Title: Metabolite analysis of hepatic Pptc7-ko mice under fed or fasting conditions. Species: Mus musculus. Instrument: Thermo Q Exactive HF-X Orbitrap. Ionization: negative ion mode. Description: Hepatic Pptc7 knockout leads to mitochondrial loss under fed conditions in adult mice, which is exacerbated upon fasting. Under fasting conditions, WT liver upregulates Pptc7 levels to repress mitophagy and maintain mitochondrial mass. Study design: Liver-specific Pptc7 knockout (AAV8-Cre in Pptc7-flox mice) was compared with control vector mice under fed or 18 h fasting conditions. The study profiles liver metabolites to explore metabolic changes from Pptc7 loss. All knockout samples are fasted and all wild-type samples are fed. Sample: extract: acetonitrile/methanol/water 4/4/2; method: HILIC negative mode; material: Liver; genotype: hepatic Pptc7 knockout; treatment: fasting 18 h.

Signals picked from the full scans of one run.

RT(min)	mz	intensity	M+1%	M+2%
0.46	484.3097	5.9e6	-	-
0.46	458.2945	4.6e6	-	-
0.46	395.1894	2.5e6	-	-
0.46	602.4812	2.0e6	48	-
0.46	509.3304	1.7e6	-	-
0.46	493.2992	1.6e6	-	-
0.46	149.0086	1.5e6	-	-
0.46	224.0271	1.2e6	-	-
0.46	507.3140	9.7e5	-	-
0.46	167.9309	9.7e5	-	-
0.46	491.2832	6.7e5	-	-
0.47	506.2907	5.9e6	38	-
0.47	493.1532	5.6e6	28	-
0.47	430.2630	5.5e6	-	-
0.47	588.4303	4.8e6	-	-
0.47	305.9391	4.5e6	-	-
0.47	162.9815	3.5e6	-	-
0.47	443.2465	2.5e6	-	-
0.47	156.9976	2.2e6	-	-
0.47	504.2751	1.7e6	-	-
0.47	136.9902	1.6e6	-	-
0.47	495.3145	1.6e6	-	-
0.47	240.0588	1.5e6	-	-
0.47	572.4348	1.5e6	-	-
0.47	241.1441	1.3e6	-	-
0.47	217.8777	1.3e6	-	-
0.47	209.9484	1.1e6	-	-
0.47	166.0396	9.6e5	-	-
0.48	428.2473	5.4e6	-	-
0.48	655.4213	4.7e6	48	-
0.48	403.2640	4.2e6	29	-
0.48	284.0088	3.6e6	-	-
0.48	495.2779	3.5e6	38	-
0.48	511.2732	3.2e6	31	-
0.48	344.0293	3.1e6	-	-
0.48	91.0210	3.0e6	-	-
0.48	449.1807	2.8e6	-	-
0.48	632.4920	2.4e6	-	-
0.48	333.1521	2.1e6	-	-
0.48	176.0201	1.9e6	-	-
0.48	446.2580	1.8e6	-	-
0.48	117.9276	1.2e6	-	-
0.48	373.0446	1.1e6	-	-
0.48	235.9731	1.0e6	-	-
0.48	93.0002	1.0e6	-	-
0.48	287.9941	9.3e5	-	-
0.49	374.7228	5.0e6	-	-
0.49	567.2995	3.8e6	23	-
0.49	303.1998	3.7e6	-	-
0.49	289.1779	3.4e6	-	-
0.49	420.2494	3.4e6	-	-
0.49	135.9700	3.0e6	-	-
0.49	374.7769	2.9e6	-	-
0.49	281.1421	2.5e6	-	-
0.49	167.1433	2.3e6	-	-
0.49	181.0533	2.0e6	-	-
0.49	337.1865	1.9e6	-	-
0.49	291.1993	1.6e6	-	-
0.49	299.0260	1.1e6	-	-
0.49	276.9425	7.1e5	-	-
0.49	220.0831	3.8e6	-	-
0.49	335.9835	3.7e6	-	-
0.49	630.4832	3.2e6	38	-
0.49	367.2846	2.8e6	-	-
0.49	430.8344	2.3e6	-	-
0.49	204.0879	2.2e6	-	-
0.49	166.9776	2.1e6	-	-
0.49	543.2972	1.9e6	-	-
0.49	283.9909	1.9e6	-	-
0.49	349.9830	1.8e6	-	-
0.49	158.9381	1.6e6	-	-
0.49	509.2571	1.4e6	-	-
0.49	241.0560	1.2e6	-	-
0.49	316.9235	1.2e6	-	-
0.49	412.8247	1.2e6	-	-
0.49	290.2873	1.2e6	-	-
0.49	472.2729	8.9e5	-	-
0.50	96.9590	5.4e6	-	-
0.50	268.0140	5.4e6	-	-
0.50	134.0059	5.1e6	-	-
0.50	173.9566	5.1e6	-	-
0.50	569.3147	5.0e6	-	-
0.50	128.0706	4.0e6	-	-
0.50	289.6422	3.4e6	-	-
0.50	413.1985	3.2e6	-	-
0.50	339.2536	3.0e6	-	-
0.50	293.9534	2.6e6	-	-
0.50	371.9646	2.5e6	-	-
0.50	290.2774	1.9e6	-	-
0.50	144.0478	1.8e6	-	-
0.50	155.9460	1.1e6	-	-
0.50	121.0284	7.0e5	-	-
0.51	383.2203	4.6e6	-	-
0.51	414.2318	3.7e6	-	-
0.51	442.2265	2.2e6	-	-
0.51	415.3211	2.2e6	-	-
0.51	374.9388	2.1e6	-	-
0.51	325.3110	1.7e6	-	-
0.51	163.0755	1.6e6	-	-
0.51	275.9626	1.5e6	-	-
0.51	167.0372	1.3e6	-	-
0.52	657.5049	5.7e6	-	-
0.52	658.5147	5.2e6	27	-
0.52	416.2838	3.4e6	-	-
0.52	297.2797	2.9e6	-	-
0.52	79.9562	2.3e6	-	-
0.52	104.0165	1.2e6	-	-
0.53	375.2202	5.8e6	-	-
0.53	361.2357	5.6e6	-	-
0.53	395.2912	5.4e6	-	-
0.53	629.4550	4.0e6	-	-
0.53	303.9985	2.6e6	-	-
0.53	317.2120	2.4e6	-	-
0.53	135.9886	2.1e6	-	-
0.53	527.2678	1.8e6	-	-
0.53	243.9595	1.7e6	-	-
0.54	669.4372	5.2e6	-	-
0.54	321.2433	2.6e6	-	-
0.54	559.4714	2.3e6	-	-
0.54	319.2272	1.6e6	-	-
0.55	93.0335	4.6e6	-	-
0.55	247.1701	3.3e6	-	-
0.55	557.4565	2.6e6	-	-
0.56	269.2118	5.9e6	-	-
0.56	113.2804	5.3e6	-	-
0.56	395.2432	5.2e6	-	-
0.56	299.2589	4.7e6	-	-
0.56	295.2274	4.5e6	-	-
0.56	152.9770	4.1e6	-	-
0.56	112.6923	3.4e6	-	-
0.56	171.1381	1.4e6	-	-
0.56	337.0383	2.1e6	-	-
0.56	169.1224	2.0e6	-	-
0.57	494.2934	4.7e6	-	-
0.58	293.1756	5.3e6	-	-
0.58	243.1961	4.9e6	-	-
0.58	213.1489	4.5e6	-	-
0.58	810.5286	4.4e6	65	-
0.58	257.1755	3.3e6	-	-
0.58	253.1806	2.7e6	-	-
0.58	525.2311	1.6e6	-	-
0.59	361.2016	3.8e6	-	-
0.59	244.1371	6.0e5	-	-
0.60	599.3197	3.5e6	26	-
0.60	235.9731	2.3e6	-	-
0.60	123.9010	2.2e6	-	-
0.60	201.0248	1.5e6	-	-
0.60	125.8992	1.1e6	-	-
0.60	474.2199	1.1e6	-	-
0.60	489.2831	1.0e6	-	-
0.60	612.2606	9.3e5	-	-
0.60	647.3428	8.5e5	-	-
0.60	283.1181	8.4e5	-	-
0.60	401.2179	8.4e5	-	-
0.60	329.1901	7.4e5	-	-
0.60	435.2688	7.3e5	-	-
0.60	132.8669	6.9e5	-	-
0.60	571.2885	6.3e5	-	-
0.60	309.2796	5.9e5	-	-
0.61	411.1269	3.1e6	20	-
0.61	217.0024	2.5e6	-	-
0.61	73.0284	1.8e6	-	-
0.61	100.9325	1.6e6	-	-
0.61	678.2909	1.2e6	-	-
0.61	276.9914	1.1e6	-	-
0.61	85.0032	1.0e6	-	-
0.61	166.9929	9.4e5	-	-
0.61	186.1128	6.7e5	-	-
0.61	376.2510	6.5e5	-	-
0.62	124.0006	3.5e6	-	-
0.62	101.0010	2.2e6	-	-
0.62	201.9175	1.2e6	-	-
0.62	599.2616	1.2e6	-	-
0.62	286.9505	1.2e6	-	-
0.62	146.9074	1.1e6	-	-
0.62	156.9899	4.9e6	-	-
0.62	223.0194	4.4e6	7	-
0.62	127.0002	1.1e6	-	-
0.63	130.9431	3.7e6	-	-
0.63	305.0228	1.5e6	-	-
0.63	103.9756	1.2e6	-	-
0.63	360.1295	6.6e5	-	-
0.63	387.0259	6.4e5	-	-
0.64	169.0165	4.6e6	-	-
0.64	714.5077	3.5e6	52	15
0.64	337.2357	2.5e6	28	-
0.64	208.9339	1.9e6	-	-
0.64	186.9728	1.8e6	-	-
0.64	844.5106	1.6e6	50	-
0.64	760.4917	1.3e6	64	-
0.64	375.2202	9.3e5	-	-
0.64	108.9951	9.2e5	-	-
0.64	848.5417	9.2e5	-	-
0.64	786.5059	8.4e5	37	-
0.64	722.5127	7.3e5	-	-
0.64	116.9714	7.2e5	-	-
0.64	286.9115	6.6e5	-	-
0.64	812.5357	6.3e5	-	-
0.65	188.9855	5.8e6	-	-
0.65	790.5381	4.7e6	44	-
0.65	740.5228	4.5e6	40	-
0.65	82.9530	4.4e6	-	-
0.65	835.5323	2.7e6	-	-
0.65	806.4975	2.5e6	47	-
0.65	742.5383	2.2e6	47	14
0.65	351.2197	1.7e6	-	-
0.65	736.4907	1.6e6	40	-
0.65	832.5110	1.2e6	-	-
0.65	856.5101	1.1e6	-	-
0.65	333.1108	9.6e5	-	-
0.65	210.9311	9.1e5	-	-
0.65	712.4920	8.3e5	35	-
0.65	358.9460	6.8e5	-	-
0.66	246.9400	2.2e6	-	-
0.66	138.9518	1.7e6	-	-
0.66	365.2328	9.5e5	-	-
0.67	197.1540	2.3e6	-	-
0.67	114.9348	1.2e6	-	-
0.67	377.2360	7.8e5	-	-
0.67	434.2367	7.3e5	-	-
0.68	113.0077	4.3e6	-	-
0.68	101.9327	9.9e5	-	-
0.68	358.9620	9.7e5	-	-
0.68	388.2527	9.2e5	-	-
0.68	112.6269	8.2e5	-	-
0.69	432.2205	1.1e6	-	-
0.69	374.1826	1.0e6	-	-
0.69	112.4317	6.6e5	-	-
0.69	299.2590	1.1e6	-	-
0.69	362.2371	1.1e6	-	-
0.69	171.1382	8.5e5	-	-
0.69	131.9432	7.5e5	-	-
0.69	112.3730	6.5e5	-	-
0.70	337.0385	3.3e6	19	-
0.70	386.2368	2.1e6	-	-
0.70	172.9399	1.9e6	-	-
0.70	358.2053	1.4e6	-	-
0.70	384.2212	1.3e6	-	-
0.70	360.2212	8.8e5	-	-
0.70	244.8968	6.7e5	-	-
0.70	356.1030	6.5e5	-	-
0.70	210.9620	6.1e5	-	-
0.71	213.9632	4.8e6	10	8
0.71	627.4992	2.6e6	39	-
0.71	297.2431	2.6e6	23	-
0.71	356.1898	1.7e6	-	-
0.71	115.9195	1.3e6	-	-
0.71	227.9819	1.3e6	-	-
0.71	112.6902	9.7e5	-	-
0.71	723.4847	8.6e5	-	-
0.71	175.9804	7.1e5	-	-
0.72	271.2277	3.6e6	23	-
0.72	135.9700	3.3e6	-	-
0.72	330.1741	2.3e6	18	-
0.72	332.1898	2.0e6	21	-
0.72	354.1742	1.6e6	-	-
0.72	169.1225	6.9e5	-	-
0.72	334.2055	6.5e5	-	-
0.73	295.2275	1.4e6	-	-
0.73	143.1068	1.2e6	-	-
0.73	88.0393	1.0e6	-	-
0.73	101.9218	6.4e5	-	-
0.74	105.9190	3.2e6	-	-
0.74	202.0173	3.0e6	-	-
0.74	202.0537	2.4e6	-	-
0.74	103.9199	1.6e6	-	-
0.74	304.1585	1.5e6	-	-
0.74	228.0005	1.2e6	-	-
0.74	372.1847	9.0e5	-	-
0.74	253.1805	8.8e5	-	-
0.74	328.1587	7.6e5	-	-
0.74	202.9849	6.6e5	-	-
0.75	269.2120	2.8e6	19	27
0.76	243.1962	4.2e6	13	-
0.76	736.5215	2.1e6	51	-
0.76	516.2880	1.3e6	-	-
0.76	129.0911	7.2e5	-	-
0.76	267.1962	6.3e5	-	-
0.76	273.9672	6.2e5	-	-
0.76	182.0451	1.7e6	-	-
0.76	353.0334	1.5e6	-	-
0.76	260.0232	1.3e6	-	-
0.76	158.9515	1.2e6	-	-
0.76	158.9407	1.0e6	-	-
0.76	96.0080	9.5e5	-	-
0.76	115.0753	9.4e5	-	-
0.76	252.0366	9.3e5	-	-
0.76	313.2384	6.8e5	-	-
0.77	241.1805	3.0e6	14	-
0.77	435.2020	2.1e6	24	-
0.77	257.9897	1.1e6	-	-
0.78	499.3078	3.7e6	39	-
0.78	215.1647	1.9e6	-	-
0.78	228.0695	8.1e5	-	-
0.79	232.9785	5.6e6	-	-
0.79	293.1756	2.8e6	21	-
0.79	239.1648	1.4e6	-	-
0.79	267.1600	1.3e6	16	-
0.79	221.1542	1.0e6	-	-
0.79	236.1049	9.7e5	-	-
0.80	173.9566	3.6e6	-	-
0.80	171.1018	2.7e6	11	-
0.80	188.0380	1.7e6	-	-
0.80	471.1148	1.3e6	-	-
0.80	127.0139	1.2e6	-	-
0.80	102.0186	9.1e5	-	-
0.80	332.1535	8.5e5	-	-
0.80	494.2946	7.1e5	-	-
0.80	130.9562	6.6e5	-	-
0.81	501.3221	3.6e6	31	-
0.81	349.2018	1.3e6	-	-
0.81	101.0233	1.1e6	-	-
0.81	817.5022	1.1e6	41	-
0.81	155.9460	9.1e5	-	-
0.81	492.2786	8.1e5	33	-
0.81	287.9941	7.1e5	-	-
0.81	819.5172	6.9e5	-	-
0.82	248.9386	2.6e6	-	-
0.82	213.1490	1.4e6	-	-
0.82	276.9426	8.0e5	-	-
0.83	181.9909	5.7e6	9	-
0.83	174.9538	2.6e6	-	-
0.83	476.2471	1.0e6	31	-
0.84	254.9607	4.0e6	-	-
0.84	482.2943	2.3e6	27	-
0.84	396.9304	1.3e6	-	-
0.84	335.2225	1.2e6	-	-
0.84	474.2324	9.2e5	-	-
0.84	177.0913	7.5e5	-	-
0.84	418.9129	7.4e5	-	-
0.84	336.9635	7.3e5	-	-
0.84	480.2786	6.3e5	-	-
0.85	248.0053	3.6e6	8	-
0.85	253.1442	1.1e6	-	-
0.85	771.5177	9.0e5	45	-
0.85	769.5025	8.0e5	45	-
0.85	293.0632	7.5e5	-	-
0.86	137.0234	3.1e6	8	-
0.86	253.0174	2.1e6	-	-
0.86	295.2276	9.0e5	-	-
0.87	233.8970	6.3e5	-	-
0.87	93.0335	6.3e5	-	-
0.87	142.9523	4.8e6	-	-
0.87	138.9397	3.7e6	-	-
0.87	139.9778	9.6e5	-	-
0.88	178.8796	5.1e6	-	-
0.88	157.9000	2.5e6	-	-
0.88	180.8781	1.9e6	-	-
0.88	193.9498	1.4e6	-	-
0.89	236.0593	3.8e6	9	8
0.89	90.0008	9.6e5	-	-
0.89	171.0113	7.3e5	-	-
0.90	349.9829	1.5e6	14	-
0.90	311.0607	1.2e6	-	-
0.90	314.0353	9.6e5	-	-
0.90	119.9459	7.3e5	-	-
0.90	186.0512	6.6e5	-	-
0.91	148.9056	3.0e6	-	-
0.91	279.9952	2.1e6	-	-
0.91	159.1017	1.1e6	-	-
0.91	206.9963	6.6e5	-	-
0.91	362.1639	6.6e5	-	-
0.91	393.0646	5.9e5	-	-
0.92	341.1602	7.7e5	-	-
0.92	236.8714	6.2e5	-	-
0.95	198.9035	8.2e5	-	-
0.95	243.8989	8.1e5	-	-
0.95	231.9431	8.0e5	-	-
0.96	360.1297	4.8e6	15	-
0.96	163.0603	4.7e6	5	-
0.96	340.1398	1.9e6	-	-
0.96	125.0346	1.5e6	-	-
0.96	217.8776	7.7e5	-	-
0.97	96.9590	2.8e6	-	-
0.97	333.1108	2.7e6	18	30
0.97	308.0113	1.0e6	-	-
0.98	213.0433	6.2e5	-	-
0.99	155.8732	1.1e6	-	-
1.00	257.1755	1.9e6	18	-
1.01	283.1184	1.5e6	-	-
1.01	471.3111	1.2e6	32	-
1.02	242.1758	3.7e6	17	-
1.02	85.0032	2.2e6	-	-
1.02	217.0170	1.6e6	-	-
1.02	157.0861	1.1e6	-	-
1.02	185.1175	9.4e5	-	-
1.02	228.1600	8.6e5	-	-
1.02	143.0704	6.6e5	-	-
1.02	157.8711	6.5e5	-	-
1.02	149.0598	6.4e5	-	-
1.03	177.0396	3.6e6	8	-
1.03	205.0347	2.5e6	8	-
1.03	473.3269	1.6e6	-	-
1.03	455.1378	1.5e6	21	-
1.03	243.1023	1.2e6	-	-
1.03	268.0307	9.9e5	-	-
1.03	391.2852	7.1e5	-	-
1.03	173.1175	7.0e5	-	-
1.04	135.0441	4.5e6	-	-
1.04	255.1598	1.7e6	-	-
